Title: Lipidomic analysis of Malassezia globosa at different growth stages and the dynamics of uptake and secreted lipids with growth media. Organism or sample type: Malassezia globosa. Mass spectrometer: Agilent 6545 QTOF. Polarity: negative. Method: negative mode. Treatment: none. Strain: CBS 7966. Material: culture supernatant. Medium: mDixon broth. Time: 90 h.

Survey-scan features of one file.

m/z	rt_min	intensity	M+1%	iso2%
557.335	16.25	9.2e2	-	-
230.014	16.26	1.3e3	-	-
116.025	16.28	9.2e2	-	-
109.040	16.29	1.1e3	-	-
170.833	16.30	1.3e3	-	-
129.004	16.31	1.2e3	-	-
160.009	16.31	1.2e3	-	-
783.174	16.31	9.4e2	-	-
193.011	16.31	9.5e2	-	-
248.971	16.33	1.7e3	-	-
231.012	16.34	1.1e3	-	-
559.325	16.35	1.4e3	-	-
116.026	16.35	1.2e3	-	-
1063.253	16.36	9.9e2	-	-
148.008	16.36	1.1e3	-	-
159.021	16.37	1.2e3	-	-
558.332	16.39	1.2e3	-	-
247.026	16.40	1.4e3	-	-
557.370	16.40	9.9e2	-	-
175.021	16.41	1.4e3	-	-
505.317	16.44	1.0e3	-	-
218.014	16.47	9.3e2	-	-
418.326	16.47	9.1e2	-	-
326.189	16.48	1.0e3	-	-
530.468	16.49	2.3e3	-	-
452.296	16.49	9.2e2	-	-
729.618	16.50	1.9e3	-	-
1027.868	16.50	9.2e2	68	-
232.013	16.50	1.9e3	-	-
443.351	16.51	1.5e3	-	-
230.015	16.51	1.0e3	-	-
104.021	16.51	9.2e2	-	-
730.620	16.51	1.1e3	-	-
557.337	16.51	9.7e2	-	-
231.013	16.52	1.2e3	-	-
118.996	16.52	1.2e3	-	-
471.382	16.52	1.1e3	-	-
217.013	16.52	9.6e2	-	-
233.009	16.53	2.5e3	-	-
207.010	16.53	1.4e3	-	-
445.318	16.54	1.2e3	-	-
560.331	16.54	1.1e3	-	-
502.324	16.54	1.0e3	-	-
607.459	16.54	9.7e2	-	-
501.320	16.54	9.1e2	-	-
746.615	16.56	1.7e3	-	-
429.285	16.56	1.0e3	-	-
340.204	16.56	1.0e3	-	-
1176.782	16.57	1.0e3	-	-
274.022	16.57	9.6e2	-	-
162.007	16.57	1.0e3	-	-
246.027	16.58	1.4e3	-	-
490.322	16.59	1.1e3	-	-
206.014	16.60	1.6e3	-	-
149.004	16.61	1.6e3	-	-
217.035	16.63	1.0e3	-	-
221.025	16.63	9.7e2	-	-
111.011	16.64	9.2e2	-	-
189.023	16.64	9.1e2	-	-
657.514	16.64	1.9e3	44	-
219.049	16.65	2.3e3	-	-
728.505	16.65	1.3e3	-	-
262.039	16.65	9.2e2	-	-
755.514	16.66	1.0e3	-	-
726.504	16.67	1.4e3	-	-
193.012	16.67	1.0e3	-	-
176.020	16.67	1.3e3	-	-
503.322	16.67	1.0e3	-	-
239.060	16.69	2.2e3	-	-
1315.301	16.69	1.2e3	106	110
165.041	16.70	1.9e3	-	-
249.022	16.70	1.6e3	-	-
223.029	16.70	1.4e3	-	-
313.079	16.70	1.7e3	-	-
220.028	16.70	1.0e3	-	-
219.010	16.71	1.1e3	-	-
172.830	16.74	9.2e2	-	-
218.032	16.76	1.5e3	-	-
218.929	16.76	1.9e3	-	-
452.296	16.76	9.3e2	-	-
246.065	16.77	9.2e2	-	-
247.025	16.77	1.3e3	-	-
160.009	16.77	1.3e3	-	-
128.999	16.78	1.8e3	-	-
118.996	16.79	9.6e2	-	-
168.836	16.80	1.1e3	-	-
501.309	16.81	1.1e3	-	-
216.016	16.81	9.9e2	-	-
416.326	16.82	1.3e3	-	-
162.007	16.82	9.3e2	-	-
245.028	16.82	9.2e2	-	-
558.333	16.83	1.7e3	-	-
284.270	16.83	1.2e3	-	-
233.029	16.83	1.1e3	-	-
154.984	16.84	9.1e2	-	-
461.330	16.84	9.3e2	-	-
102.005	16.85	1.1e3	-	-
192.015	16.85	9.4e2	-	-
133.009	16.86	2.4e3	-	-
443.351	16.86	1.6e3	-	-
